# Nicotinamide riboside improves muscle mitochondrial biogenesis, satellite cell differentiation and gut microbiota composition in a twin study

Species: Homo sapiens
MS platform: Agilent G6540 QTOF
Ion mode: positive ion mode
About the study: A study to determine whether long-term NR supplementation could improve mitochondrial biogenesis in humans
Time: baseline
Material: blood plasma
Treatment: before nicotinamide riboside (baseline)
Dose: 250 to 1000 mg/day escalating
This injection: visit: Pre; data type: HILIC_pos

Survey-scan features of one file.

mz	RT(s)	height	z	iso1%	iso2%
300.200	297	4.0e2	-	-	-
216.923	298	1.9e3	-	-	-
614.482	298	9.8e2	-	-	-
828.806	298	8.9e2	-	-	-
339.344	298	7.0e2	-	-	-
336.308	298	5.9e2	-	-	-
317.193	298	5.2e2	-	-	-
256.173	298	4.4e2	-	-	-
236.163	298	3.9e2	-	-	-
105.954	299	1.1e3	-	-	-
218.919	299	7.4e2	-	-	-
284.910	299	5.1e2	-	-	-
115.087	299	3.7e2	-	-	-
352.896	299	1.3e3	-	-	-
354.895	299	6.3e2	-	-	-
478.841	299	5.0e2	-	-	-
273.167	299	4.6e2	-	-	-
266.222	299	4.6e2	-	-	-
295.215	299	4.5e2	-	-	-
381.338	299	4.0e2	-	-	-
284.294	300	1.1e3	-	-	-
483.408	300	8.8e2	-	-	-
663.453	300	6.0e2	-	-	-
145.098	300	5.3e2	-	-	-
708.501	300	4.6e2	-	-	-
378.325	300	3.7e2	-	-	-
198.127	301	2.2e3	-	-	-
452.393	301	1.4e3	-	-	-
197.128	301	4.6e2	-	-	-
157.170	301	3.8e2	-	-	-
496.418	301	1.3e3	-	-	-
175.108	301	8.3e2	-	-	-
370.955	301	7.6e2	-	-	-
196.127	301	4.9e2	-	-	-
360.926	301	4.4e2	-	-	-
90.935	301	3.8e2	-	-	-
571.464	302	4.8e2	-	-	-
391.341	302	3.8e2	-	-	-
783.028	302	2.2e3	-	-	-
259.004	302	2.2e3	-	-	-
